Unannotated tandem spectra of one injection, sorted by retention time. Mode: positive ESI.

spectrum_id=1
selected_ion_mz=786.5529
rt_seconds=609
m/z;Intensität
117.0942;3.5
133.0890;5.5
157.1048;4.0
175.1364;3.1
184.0780;23.4
227.2052;3.9
283.2683;3.7
307.2701;2.6
309.2857;29.7
310.2904;7.4
389.2606;2.7
447.3057;4.4
448.3070;2.8
505.3444;3.8
563.3888;3.8
621.4331;2.6
679.4781;2.6
733.4763;3.5
733.9846;2.6
769.5037;3.7
783.5264;4.9
784.0210;4.3
784.1678;4.1
784.5113;18.5
784.5763;5.2
784.8253;3.3
785.0217;12.7
786.5551;100.0

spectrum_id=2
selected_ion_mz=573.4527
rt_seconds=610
m/z;Intensität
230.1582;1.1
232.1368;2.1
282.1901;1.5
309.2806;1.0
556.3888;6.5
557.3958;3.1
558.4011;1.6
570.4165;11.7
571.4177;3.6
573.4540;100.0

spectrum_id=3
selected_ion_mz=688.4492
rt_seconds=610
m/z;Intensität
89.0601;3.6
133.0898;7.0
207.0267;3.5
216.1527;3.4
255.2361;4.7
281.2556;4.5
283.2642;5.8
307.2769;4.1
309.2860;28.1
310.2902;8.1
393.2263;4.9
437.2455;5.9
481.2728;4.7
613.4405;3.3
657.4767;3.5
675.4036;5.4
684.9506;6.3
685.1117;3.5
685.4668;60.5
685.9674;28.4
686.4724;67.3
686.5686;4.0
688.4509;100.0

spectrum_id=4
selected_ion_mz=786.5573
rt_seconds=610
m/z;Intensität
133.0895;5.7
184.0777;37.4
185.0795;3.5
227.2064;10.0
265.2580;4.0
281.2504;3.8
283.2706;7.6
307.2666;4.2
309.2861;56.5
310.2905;12.2
389.2645;4.0
481.2711;4.5
563.3881;4.2
569.3203;3.6
702.4382;3.5
702.9664;6.0
734.4829;3.6
737.5291;3.4
769.5142;6.4
770.0162;5.3
783.4961;6.0
783.5702;12.1
784.0325;7.5
784.1671;15.0
784.5032;28.3
784.8311;10.6
785.0128;17.0
786.5565;100.0

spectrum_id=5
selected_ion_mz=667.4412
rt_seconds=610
m/z;Intensität
87.0459;3.5
95.0916;3.8
133.0837;4.2
147.1194;3.9
218.1591;3.4
255.2360;3.8
281.2562;8.0
283.2650;6.6
305.1569;3.4
309.2847;29.9
310.2973;9.3
311.2920;3.4
349.1906;3.5
365.3497;6.1
382.2274;4.0
393.1967;4.3
393.2217;6.7
481.2820;3.9
573.5015;3.3
613.4456;3.5
622.0467;5.2
651.3356;8.1
657.4799;4.5
663.9507;20.3
664.4600;49.0
664.9573;32.5
665.4606;28.5
667.4396;100.0

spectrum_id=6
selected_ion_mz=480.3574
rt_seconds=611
m/z;Intensität
187.1046;14.4
198.0947;22.3
200.1130;8.5
224.1097;10.5
225.1189;8.9
238.1266;9.3
252.1435;10.2
266.1588;8.5
267.1657;7.3
294.1937;28.8
295.1973;8.9
296.2086;25.6
308.2086;14.7
309.2132;7.6
322.2231;28.2
323.2307;13.4
336.2406;16.4
380.2299;16.3
382.2458;17.0
384.2440;7.9
392.3016;22.9
394.2518;10.2
406.3212;9.0
408.2603;15.0
416.2621;12.9
465.3336;14.8
466.3341;7.5
480.3578;100.0

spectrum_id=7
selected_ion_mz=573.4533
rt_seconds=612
m/z;Intensität
202.1309;1.5
282.1943;1.3
309.2890;1.8
556.3929;5.9
557.3964;3.7
570.4180;14.4
571.4050;4.4
571.8901;1.2
573.4547;100.0

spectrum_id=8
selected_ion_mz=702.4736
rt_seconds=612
m/z;Intensität
89.0654;3.8
133.0910;2.8
143.1075;3.8
177.1168;3.2
184.0764;18.4
203.0477;2.4
283.2721;3.4
307.2701;5.9
309.2083;2.6
309.2855;32.7
310.2871;6.9
352.2175;3.4
365.1212;4.8
397.2484;2.5
528.3754;2.5
560.3318;3.0
686.4030;2.8
691.4626;4.0
698.9528;4.2
699.1280;3.1
699.4009;3.5
699.4812;31.1
699.9225;2.6
699.9623;4.8
700.4092;6.7
700.4825;18.4
700.9589;4.1
702.4684;100.0

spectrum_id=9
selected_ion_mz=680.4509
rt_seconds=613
m/z;Intensität
89.0631;4.1
133.0881;7.0
157.1270;5.3
177.1201;4.8
307.2724;5.4
308.2787;2.8
309.1990;2.7
309.2861;45.3
310.2906;7.8
349.1942;5.0
396.1869;2.7
411.2112;3.9
437.2451;5.2
666.4248;3.5
676.9586;5.4
677.3390;3.4
677.4221;15.7
677.9555;2.6
678.1254;2.7
678.4276;13.2
678.7797;2.9
678.9385;4.7
680.4495;100.0

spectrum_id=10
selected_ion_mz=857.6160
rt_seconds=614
m/z;Intensität
89.0639;1.1
133.0886;1.9
177.1167;1.4
199.1386;1.1
213.1543;2.6
307.2632;1.0
309.2850;14.8
310.2899;5.3
311.2893;1.7
774.5240;2.4
775.0398;1.5
776.9986;1.1
777.5049;4.6
778.0034;3.6
778.5150;2.7
789.0194;1.6
798.8399;1.7
799.1786;1.9
799.8514;1.3
853.6091;1.6
854.0853;1.3
854.5493;4.2
854.6166;2.9
855.0446;3.3
855.5861;4.8
855.6395;3.7
856.0504;3.2
857.6125;100.0

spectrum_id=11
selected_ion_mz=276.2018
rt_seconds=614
m/z;Intensität
134.0626;3.4
147.0746;3.9
148.0804;4.6
161.0847;3.6
162.0950;3.9
174.0997;5.5
178.1273;8.1
188.1102;4.5
189.1252;5.8
190.1278;12.0
202.1257;9.5
218.1590;100.0
219.1635;13.3
274.2842;5.1

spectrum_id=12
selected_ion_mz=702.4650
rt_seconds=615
m/z;Intensität
89.0619;11.0
117.0949;8.8
133.0912;9.2
184.0777;61.5
203.0559;6.5
227.2069;13.4
269.2365;17.7
281.2560;7.7
283.2683;14.7
307.2696;13.7
309.2859;90.6
310.2881;17.5
365.1295;6.0
393.2192;6.2
417.2718;5.9
437.2456;7.4
604.4377;6.3
684.4196;6.7
685.3885;10.0
687.4260;6.0
698.9679;28.6
699.4003;9.3
699.4812;100.0
699.9595;8.0
700.4561;37.5
700.4886;46.7
700.9636;14.7

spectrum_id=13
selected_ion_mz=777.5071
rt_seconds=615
m/z;Intensität
117.0925;3.1
133.0885;5.6
184.0796;7.1
227.2047;3.8
283.2700;3.1
309.2862;44.7
310.2900;7.8
393.2168;6.9
437.2399;4.7
525.3030;3.6
613.3670;3.3
634.3939;3.1
724.4690;7.4
724.9774;3.6
725.4708;6.8
725.7994;6.5
726.1403;4.3
765.4737;4.5
766.5086;5.7
767.0266;6.2
767.5076;3.5
773.5190;3.5
774.0170;9.1
774.5258;28.1
775.0319;17.9
775.5282;19.2
775.6045;19.0
777.5106;100.0

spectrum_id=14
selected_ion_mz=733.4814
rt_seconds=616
m/z;Intensität
184.0758;3.7
227.2062;12.7
283.2736;4.6
307.2690;5.0
309.2864;36.2
310.2914;9.9
311.2909;2.9
349.1924;5.9
373.2563;4.2
383.2370;3.5
393.2223;5.3
405.2513;4.0
427.2701;3.0
437.2449;6.2
481.2736;5.2
569.3259;5.5
680.4490;5.0
680.9550;3.5
701.4978;4.6
702.4901;3.9
721.4323;4.7
722.4860;3.8
722.9943;4.9
729.9944;10.5
730.4984;33.6
731.0000;29.4
731.5037;19.7
733.4839;100.0

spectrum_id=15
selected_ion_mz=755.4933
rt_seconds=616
m/z;Intensität
133.0889;7.2
184.0762;8.4
227.2054;6.7
265.2631;2.6
309.2856;45.5
310.2896;7.7
349.1905;3.0
373.2616;4.0
393.2177;4.1
437.2525;2.9
449.2765;2.8
481.2747;7.8
525.3004;4.5
526.3047;3.2
657.4815;2.6
701.4974;4.2
702.4666;7.7
702.9627;4.5
740.1443;2.8
744.5065;4.8
745.0062;4.0
745.5190;4.1
751.4976;2.7
752.0085;17.1
752.5143;31.0
753.0133;21.8
753.5132;9.1
755.4966;100.0

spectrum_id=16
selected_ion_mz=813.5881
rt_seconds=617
m/z;Intensität
117.0930;9.6
133.0897;5.5
184.0773;16.1
309.2846;49.4
310.2906;8.1
381.1779;21.0
447.3003;8.8
505.3472;6.5
563.3879;8.5
621.4291;7.4
679.4750;5.7
730.5019;5.9
733.4809;9.0
733.9876;6.1
734.4781;5.3
754.8139;7.3
755.1483;10.0
755.4885;14.7
755.8177;7.6
797.4312;5.2
802.5449;4.9
810.0554;7.2
810.5115;20.6
811.0197;20.4
811.5333;11.3
811.5999;12.1
812.0247;5.2
813.5886;100.0

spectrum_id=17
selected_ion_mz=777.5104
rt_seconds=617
m/z;Intensität
89.0625;4.3
133.0889;8.6
197.1579;2.9
307.2669;4.2
309.2846;35.9
310.2896;7.7
373.2645;2.5
437.2425;4.7
479.4236;5.4
481.2745;8.1
482.2764;2.5
525.3092;4.6
569.3234;3.9
613.3577;3.2
724.4748;9.8
724.9825;7.4
725.4749;7.6
725.7941;5.2
725.9827;2.7
726.4581;2.6
745.4982;3.4
767.0287;6.7
774.0190;6.4
774.5234;27.0
775.0233;21.8
775.5303;17.8
775.6042;16.5
777.5071;100.0

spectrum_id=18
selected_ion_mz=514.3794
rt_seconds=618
m/z;Intensität
95.0885;14.8
119.0890;27.7
121.1043;14.6
133.1045;100.0
134.1069;14.4
145.1045;8.6
147.1197;28.6
161.1353;10.7
187.1530;9.3
189.1680;70.9
190.1684;8.9
214.1241;6.6
219.1798;21.7
258.1556;6.2
266.1594;6.7
268.1779;8.5
278.1606;51.7
279.1645;22.4
280.1731;10.2
293.1836;10.8
294.1921;57.7
295.2007;11.7
306.1899;7.8
346.2259;16.5
482.3541;75.6
483.3561;35.8
484.3605;14.0
514.3817;7.5

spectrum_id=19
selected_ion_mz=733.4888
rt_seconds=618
m/z;Intensität
89.0627;2.8
133.0910;7.4
177.1169;4.3
184.0788;3.0
227.2038;6.9
283.2660;3.5
307.2746;3.0
309.2864;38.0
310.2897;11.4
345.2657;2.9
393.2192;4.7
437.2438;9.5
479.4182;2.8
481.2733;6.2
569.3371;3.1
657.4678;3.4
680.4460;3.9
680.9508;3.7
721.4335;3.9
722.4935;3.8
722.9961;6.0
729.9918;10.9
730.4993;37.8
731.0016;21.7
731.4990;15.1
731.5859;3.0
731.9576;4.5
733.4808;100.0

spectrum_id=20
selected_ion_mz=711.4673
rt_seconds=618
m/z;Intensität
89.0617;3.5
121.1037;2.7
133.0873;5.9
227.2038;7.1
283.2681;2.6
305.1658;3.0
307.2714;2.6
309.2853;30.8
310.2876;6.4
349.1892;5.9
383.2433;3.1
393.2213;8.3
405.7512;2.9
437.2476;6.6
481.2721;3.5
657.4661;4.6
658.4386;5.7
658.9417;2.6
696.4391;2.8
700.4734;2.6
701.4885;5.1
707.4841;3.0
707.9753;10.2
708.4847;31.0
708.9898;24.6
709.4893;14.0
709.9627;4.4
711.4658;100.0

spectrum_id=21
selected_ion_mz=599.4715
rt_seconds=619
m/z;Intensität
202.1262;3.0
255.2431;1.3
282.1953;1.9
309.2894;2.4
472.3336;3.6
558.0237;1.4
586.3983;1.8
596.4009;3.0
596.4485;1.7
597.4183;5.0
597.9182;1.6
599.4713;100.0

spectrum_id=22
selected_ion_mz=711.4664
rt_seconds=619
m/z;Intensität
133.0887;5.4
227.2032;6.5
265.2552;2.8
281.2545;3.3
283.2657;3.9
305.1595;5.5
309.2868;36.7
310.2877;7.6
349.1904;6.6
373.2602;4.1
393.2200;9.6
394.2286;2.9
437.2441;11.3
438.2510;4.6
481.2686;4.1
613.4462;4.1
657.4747;4.8
658.4344;4.2
658.4741;3.5
658.9368;2.8
677.4195;3.7
701.5013;5.8
707.4760;3.5
707.9716;15.0
708.4835;31.3
708.9882;22.4
709.4843;18.1
711.4668;100.0

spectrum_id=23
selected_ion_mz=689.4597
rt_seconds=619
m/z;Intensität
89.0619;4.3
133.0892;2.8
227.2071;15.7
228.2112;3.2
265.2594;4.1
305.1629;3.9
309.2853;48.9
310.2866;12.0
349.1909;10.3
393.2177;7.9
417.3039;3.2
481.2595;3.1
525.2983;4.3
546.3393;4.6
613.4345;3.7
636.4263;2.7
655.4532;3.1
657.4633;5.0
658.4481;3.4
658.9430;3.8
677.4218;8.6
678.4399;5.7
685.9677;13.5
686.4666;44.5
686.7014;3.4
686.9744;36.0
687.4679;18.5
689.4561;100.0

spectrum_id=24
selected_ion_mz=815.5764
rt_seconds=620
m/z;Intensität
117.0963;1.6
157.1079;2.1
175.1369;1.3
177.1214;1.9
184.0769;8.2
186.1251;3.0
309.2856;7.2
310.2912;2.7
331.2227;1.4
389.2593;2.7
447.3039;4.7
505.3430;4.9
563.3899;3.5
621.4311;2.8
622.4353;1.4
679.4756;3.5
680.4747;1.4
730.4939;3.0
733.4833;3.4
733.9849;2.7
734.4739;1.6
737.5201;1.6
795.5662;1.3
811.5465;1.6
812.5452;2.8
813.5832;60.6
814.0425;27.0
815.5803;100.0

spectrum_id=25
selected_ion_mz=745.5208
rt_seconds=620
m/z;Intensität
133.0864;3.8
255.2392;2.4
283.2750;2.2
307.2711;3.8
309.2869;30.0
310.2886;9.0
347.2444;2.4
393.2183;2.6
437.2405;2.8
481.2755;3.4
505.3512;1.9
601.5305;2.2
602.5248;2.0
603.5378;2.0
605.5528;3.8
606.5708;2.7
725.4919;2.0
726.4730;2.0
729.4927;2.0
741.9904;2.6
742.0258;3.5
742.3893;2.0
742.4956;20.6
743.0021;6.5
743.4025;2.0
743.5049;35.6
744.0118;8.0
745.5244;100.0

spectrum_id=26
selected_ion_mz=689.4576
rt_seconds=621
m/z;Intensität
133.0882;3.4
177.1172;3.1
227.2070;6.2
283.2715;3.7
305.1632;3.4
307.2672;3.7
309.2861;30.0
310.2883;8.4
339.2092;2.8
349.1922;10.4
393.2179;11.1
394.2226;2.8
405.2513;3.2
437.2479;7.7
546.3386;3.0
613.4438;5.1
614.4478;3.0
657.4697;7.5
677.4156;4.3
678.4266;3.2
678.4636;2.8
678.9673;3.2
685.9639;13.2
686.4019;2.8
686.4680;36.6
686.9692;38.7
687.4777;24.5
689.4557;100.0

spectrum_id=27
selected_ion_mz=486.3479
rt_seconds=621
m/z;Intensität
133.1033;3.3
189.1673;4.7
222.1265;2.2
223.1432;5.5
230.1565;2.5
244.1761;3.2
251.0406;2.6
251.0958;4.2
251.1372;100.0
252.1381;22.9
253.1450;2.7
266.1595;93.3
267.1630;17.1
270.1965;2.6
468.3362;3.6
469.3326;2.4
470.3495;5.6
483.3539;5.0
484.3354;2.2
484.4600;2.5

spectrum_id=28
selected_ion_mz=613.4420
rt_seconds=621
m/z;Intensität
159.1207;1.3
254.1240;12.5
255.1294;2.1
268.2249;2.2
269.2458;1.6
270.1544;8.9
281.2579;1.5
309.2882;4.2
310.2903;2.3
596.3850;2.7
610.0764;1.4
610.4182;5.1
610.9236;2.8
611.4260;33.6
611.9171;6.1
613.4415;100.0

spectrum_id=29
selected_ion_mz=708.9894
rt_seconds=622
m/z;Intensität
133.0908;15.2
177.1162;9.3
184.0744;12.9
227.2018;8.6
283.2669;9.6
309.2863;91.4
310.2886;26.7
349.1894;18.3
373.2605;11.8
391.2669;7.5
393.2169;25.1
437.2473;7.7
481.2725;14.0
526.3094;7.7
568.3488;7.7
569.4143;8.3
657.4675;19.7
658.4431;16.9
658.9451;11.6
677.4156;7.1
700.4750;17.9
700.9833;10.6
701.4960;17.7
705.4662;12.0
706.4717;14.5
706.9608;15.1
707.4794;100.0
708.9886;64.2

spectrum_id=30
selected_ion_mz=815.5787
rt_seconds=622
m/z;Intensität
117.0956;2.6
133.0861;2.2
175.1376;3.6
177.1163;2.9
184.0761;7.6
307.2679;2.3
309.2844;12.9
310.2900;3.2
389.2610;2.4
447.3012;3.0
505.3456;4.5
563.3821;3.0
619.4213;2.2
621.4308;4.0
679.4693;2.3
730.4962;3.1
730.9946;2.1
731.5017;1.8
733.4842;3.4
733.9695;3.7
734.4946;2.9
795.5710;2.7
812.5435;3.6
812.6154;3.2
813.0344;2.1
813.5386;43.1
814.0400;56.0
815.5787;100.0

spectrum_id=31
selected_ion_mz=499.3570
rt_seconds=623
m/z;Intensität
133.1042;1.1
214.1255;1.7
226.1286;1.5
227.1371;3.4
228.1447;2.5
240.1433;2.3
241.1495;1.3
253.1523;1.8
254.1586;1.8
256.1736;2.2
264.1443;2.9
265.1532;1.2
267.1671;2.6
268.1731;2.2
280.1763;1.5
292.1747;1.2
294.1918;2.6
306.1920;1.2
308.2065;1.6
438.2896;1.2
452.3015;1.6
454.3209;1.2
468.3371;1.9
482.3521;48.8
483.3563;18.4
484.3322;100.0
485.3354;40.7
486.3401;5.8

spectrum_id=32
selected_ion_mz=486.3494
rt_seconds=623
m/z;Intensität
133.1022;4.8
145.1017;4.4
189.1665;3.5
215.1338;3.0
223.1408;10.1
228.1403;7.9
229.1511;3.8
244.1774;3.5
251.0812;3.2
251.1362;100.0
252.1367;19.9
254.1620;3.5
266.1598;66.5
267.1642;17.0
270.1912;4.0
274.1260;4.7
293.1901;3.6
340.1689;3.4
468.3384;5.3
469.3441;4.0
470.3528;12.8
483.3542;13.1
484.3328;10.6
486.3534;3.9

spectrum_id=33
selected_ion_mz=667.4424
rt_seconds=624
m/z;Intensität
133.1036;2.6
177.1170;3.2
227.2053;3.3
281.2521;5.5
283.2639;5.3
305.1669;3.6
309.2842;30.3
310.2873;4.5
349.1889;13.1
351.1974;2.6
383.2484;2.5
393.2162;6.7
394.2218;2.5
437.2500;2.5
525.3058;2.5
569.4125;3.1
613.3970;2.7
613.4412;7.8
614.4042;7.3
633.3805;3.4
656.4295;2.9
657.4703;4.2
663.9503;18.5
664.1266;2.9
664.4557;46.0
664.9599;24.7
665.4647;19.3
667.4415;100.0

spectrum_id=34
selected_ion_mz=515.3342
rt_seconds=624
m/z;Intensität
119.0890;10.1
121.1021;6.8
123.1205;7.3
143.0883;7.1
145.1038;100.0
146.1089;16.7
147.1191;7.3
173.1366;7.9
183.1208;6.0
185.1354;7.7
187.1539;7.6
197.1375;16.6
211.1535;20.1
212.1593;8.8
220.0843;13.5
234.1007;82.9
235.1046;13.3
245.0939;33.8
246.0986;13.6
248.1161;74.6
249.1219;10.2
267.2181;30.2
268.2248;11.1
298.1310;8.8
313.1582;5.9
500.3096;90.0
501.3117;27.6
502.3138;9.5

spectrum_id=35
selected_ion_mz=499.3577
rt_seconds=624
m/z;Intensität
121.1042;1.8
133.1049;2.2
145.1062;3.2
214.1261;2.7
215.1377;1.7
216.1440;2.9
226.1272;1.6
227.1354;5.3
228.1402;3.1
230.1585;1.7
234.1017;1.7
240.1425;1.6
241.1499;1.7
256.1743;3.1
267.1693;4.0
280.1766;2.0
292.1766;2.2
306.1908;2.0
308.2093;2.1
468.3339;2.5
482.2625;1.7
482.3533;100.0
483.3569;43.0
484.3332;41.7
485.3357;18.2
486.3525;2.6
496.3714;2.1
497.3600;2.2

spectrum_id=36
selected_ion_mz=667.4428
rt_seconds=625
m/z;Intensität
133.0859;3.1
177.1162;3.9
281.2547;5.8
283.2658;5.7
309.2862;31.2
310.2924;6.8
349.1855;5.8
375.2695;3.7
391.2641;3.0
392.2614;3.2
393.2171;7.4
417.2809;3.1
437.2485;7.5
524.3177;3.4
569.4101;4.8
613.4422;4.6
614.4252;4.9
622.0445;5.6
633.3824;5.2
657.4696;4.1
658.4695;3.9
663.9535;23.0
664.1270;4.8
664.4597;48.3
664.9597;29.6
665.2151;3.1
665.4633;12.3
667.4424;100.0

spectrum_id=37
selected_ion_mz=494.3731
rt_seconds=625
m/z;Intensität
145.0953;1.8
198.0952;3.7
216.1443;3.6
226.1260;3.4
227.1348;6.3
230.1599;2.4
253.1477;2.5
267.1758;2.3
279.1688;1.9
280.1794;2.0
281.1818;2.0
292.1772;2.6
294.1916;6.4
295.2006;2.1
296.2065;4.5
308.2102;3.4
322.2285;3.6
323.2337;2.0
336.2404;5.0
394.2390;1.9
396.2675;2.6
426.8144;2.1
482.3535;100.0
483.3557;28.4
484.3510;4.1
491.3221;9.5
492.3277;4.6
494.3748;22.0

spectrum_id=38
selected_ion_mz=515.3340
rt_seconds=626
m/z;Intensität
107.0889;5.6
119.0896;7.5
121.1055;11.8
123.1208;10.0
133.1036;5.6
145.1040;93.1
146.1082;11.6
159.1203;5.9
161.1342;5.9
197.1377;13.6
211.1534;22.2
220.0831;9.8
234.0994;100.0
235.1021;18.9
245.0928;28.6
246.1003;14.7
248.1164;62.8
249.1208;8.3
252.1434;29.4
264.1281;11.4
267.2169;32.2
268.2216;15.2
298.1342;8.2
313.1544;5.8
500.3092;72.1
501.3111;35.5
502.2982;9.1
513.3501;6.2

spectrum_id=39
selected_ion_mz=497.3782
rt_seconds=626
m/z;Intensität
95.0882;1.4
121.1021;1.8
133.1035;1.9
145.1038;2.6
214.1301;2.1
215.1345;1.6
226.1272;3.4
227.1353;8.2
228.1377;1.3
230.1622;1.8
234.1018;2.7
240.1441;2.1
241.1524;2.4
254.1602;2.4
256.1744;4.3
266.1561;1.4
267.1693;2.3
280.1762;1.7
282.1933;1.6
294.1899;1.8
306.1944;2.3
308.2025;3.9
362.2590;1.3
482.3527;100.0
483.3576;36.3
484.3565;9.7
485.3619;1.8
497.3820;2.3

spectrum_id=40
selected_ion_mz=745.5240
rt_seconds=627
m/z;Intensität
133.0894;2.3
177.1134;2.1
184.0757;3.3
307.2718;2.3
309.2846;33.9
310.2894;8.7
311.2935;2.2
375.2855;2.6
397.2582;7.2
419.2721;2.3
441.7864;2.5
485.3007;2.1
529.3782;2.0
605.5629;5.5
694.4349;2.3
723.4634;2.3
729.5054;2.9
737.0055;3.1
737.5120;2.3
741.4418;2.2
741.8360;3.6
741.9915;2.2
742.1716;2.6
742.5001;19.6
743.0017;10.5
743.5056;33.5
744.0054;11.7
745.5233;100.0

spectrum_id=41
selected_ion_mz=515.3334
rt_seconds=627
m/z;Intensität
119.0885;10.3
121.1040;9.0
123.1201;11.8
133.1026;9.1
145.1044;80.2
146.1087;8.1
159.1219;7.1
188.1114;14.9
197.1365;10.5
211.1536;15.8
220.0843;6.9
228.1424;7.5
234.1007;61.4
235.1030;11.1
245.0919;24.2
248.1158;55.4
249.1195;9.8
264.1210;100.0
265.1250;11.7
266.1201;9.6
267.2166;22.4
268.2237;6.9
298.1316;8.3
328.1548;21.4
342.1715;8.0
500.3088;54.0
501.3128;24.5
502.3028;9.1

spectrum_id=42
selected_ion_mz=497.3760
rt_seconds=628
m/z;Intensität
119.0872;1.9
189.1709;1.4
214.1281;2.9
215.1354;1.5
226.1278;1.4
227.1363;8.0
228.1419;2.3
230.1588;1.6
234.0987;2.5
240.1432;3.0
241.1445;1.6
254.1593;2.2
256.1735;5.2
267.1718;2.7
268.1704;1.4
280.1739;1.7
292.1774;2.8
293.1840;1.9
294.1961;2.0
306.1857;2.8
308.2057;3.0
334.2229;2.0
347.2274;1.5
360.2429;1.5
482.3530;100.0
483.3571;39.2
484.3587;9.6
485.3503;1.5

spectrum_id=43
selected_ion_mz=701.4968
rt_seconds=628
m/z;Intensität
89.0614;1.5
133.0870;1.4
184.0780;5.9
199.1712;1.5
203.0547;1.8
264.2742;3.0
283.2738;1.6
303.2518;1.5
309.2856;17.7
310.2928;4.7
331.2523;1.9
349.2029;1.5
353.2302;3.1
365.1159;2.8
375.2650;2.3
393.2178;1.4
419.2676;1.5
679.4418;1.6
683.4369;2.6
684.4174;3.6
685.4587;2.5
685.9698;1.7
697.9675;1.9
698.4694;16.0
698.9730;12.8
699.4781;34.4
699.9811;5.2
701.4966;100.0

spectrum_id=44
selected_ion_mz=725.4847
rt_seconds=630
m/z;Intensität
89.0631;3.0
109.1028;1.7
133.0882;3.4
177.1160;1.4
184.0791;1.5
262.2619;1.6
309.1992;1.4
309.2848;31.0
310.2887;4.5
311.2921;1.6
331.2476;2.5
353.2279;1.8
375.2723;3.2
397.2665;1.5
419.2698;3.0
441.2864;2.3
507.3672;1.8
595.9172;1.3
707.4721;1.3
707.9768;1.5
711.4605;1.5
714.4932;2.1
714.9836;1.9
721.9910;5.7
722.4923;6.1
722.9665;2.4
723.4969;3.6
725.4840;100.0

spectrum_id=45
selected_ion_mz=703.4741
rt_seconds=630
m/z;Intensität
133.0902;2.7
157.1225;2.0
184.0769;4.6
190.9060;2.5
252.1449;6.3
253.1456;1.5
292.1840;1.4
309.2853;20.6
310.2899;6.9
353.2310;1.8
365.1130;6.3
375.2402;4.0
375.7429;1.6
397.2538;2.8
397.7554;2.2
432.3061;2.7
450.3117;2.4
529.3843;1.7
685.4649;3.0
685.9661;1.5
699.4841;1.8
699.9846;5.1
700.4830;10.3
700.9672;1.6
701.2120;1.8
701.4958;100.0
701.9676;5.1
703.4734;90.1

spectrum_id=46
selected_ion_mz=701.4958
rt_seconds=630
m/z;Intensität
133.0912;5.0
184.0788;5.7
252.1407;5.1
292.1775;1.8
294.1900;2.2
309.2872;23.6
310.2912;4.6
331.2430;2.6
353.2253;2.8
365.1182;4.2
375.2458;3.3
397.2600;2.4
432.3022;2.6
450.3106;3.5
507.3622;1.9
520.3723;2.1
529.3864;3.8
655.4343;2.0
668.3969;4.9
669.3981;3.4
683.4261;8.5
684.4195;6.4
685.4344;3.6
698.4710;18.3
698.9760;10.9
699.4778;38.5
699.9731;7.9
701.4974;100.0

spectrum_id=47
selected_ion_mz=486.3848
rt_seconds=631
m/z;Intensität
119.0871;7.4
121.1043;12.5
123.1200;5.5
147.1208;5.0
150.0973;6.4
174.0959;5.5
177.1688;9.2
188.1098;5.6
202.1228;5.3
214.1282;20.9
215.1329;6.3
216.1425;10.4
227.1354;5.2
228.1425;11.0
230.1576;6.8
240.1436;8.9
242.1602;5.4
244.1770;9.9
254.1622;6.4
256.1772;10.4
257.2323;5.7
268.1765;8.7
270.1912;51.4
271.1940;13.8
308.2103;7.6
470.3527;36.2
471.3553;15.1
486.3839;100.0

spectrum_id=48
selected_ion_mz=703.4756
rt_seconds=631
m/z;Intensität
89.0608;1.6
133.0909;2.3
177.1186;1.5
184.0782;4.8
203.0576;2.3
205.0777;1.8
227.2071;1.6
269.2473;1.5
309.2867;22.9
310.2905;6.0
331.2498;1.4
365.1144;3.2
375.2698;1.7
397.2494;2.0
419.2688;1.6
530.3862;1.9
556.3735;1.6
685.4355;2.5
686.4575;1.5
692.4662;1.8
699.4764;2.3
699.9920;3.9
700.4767;13.2
700.9622;2.9
701.2300;2.1
701.4957;100.0
701.8951;1.6
703.4722;95.7

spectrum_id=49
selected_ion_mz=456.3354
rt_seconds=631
m/z;Intensität
95.0872;5.3
119.0864;11.3
121.1044;6.3
133.1044;8.6
147.1195;26.7
148.1248;4.2
161.1342;6.7
201.1196;4.3
203.1838;5.4
209.1263;7.4
224.1516;9.2
225.1210;8.1
226.1270;10.3
237.1202;100.0
238.1245;23.7
239.1310;7.0
240.1426;7.6
252.1451;94.5
253.1470;13.8
254.1563;4.0
255.1672;4.2
266.1575;6.3
294.1917;10.8
295.1931;4.1
308.2061;5.8
426.2829;4.1
441.3102;5.1
456.3378;21.9

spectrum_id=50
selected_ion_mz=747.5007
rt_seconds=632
m/z;Intensität
89.0619;3.2
133.0925;5.2
177.1160;1.5
202.1263;1.4
227.2052;1.8
265.2630;2.1
307.2746;3.5
309.2864;19.2
310.2905;4.3
397.2587;1.9
419.2694;2.7
485.3580;1.6
605.5602;2.7
714.4902;2.2
735.4995;1.7
736.4986;1.9
743.4987;3.4
744.0139;5.9
744.4484;3.9
744.5091;13.8
744.9672;2.0
745.0107;3.5
745.3765;1.7
745.5250;100.0
747.5034;55.3

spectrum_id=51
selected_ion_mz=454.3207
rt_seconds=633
m/z;Intensität
119.0892;9.6
133.1058;12.0
147.1178;25.2
161.1340;11.0
203.1861;6.1
209.1281;6.5
226.1317;7.2
237.1196;100.0
238.1252;13.3
240.1447;10.1
252.1432;85.8
253.1450;13.5
346.2293;5.5
452.5304;11.0

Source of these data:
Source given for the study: food metagenome
Acquired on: maXis
Method: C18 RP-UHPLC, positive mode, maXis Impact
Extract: ethanol
Data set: GFOP - Food - Plate8 normalLQ
Tags: Global FoodOmics, GFOP, food, beverage, liquid, metabolome
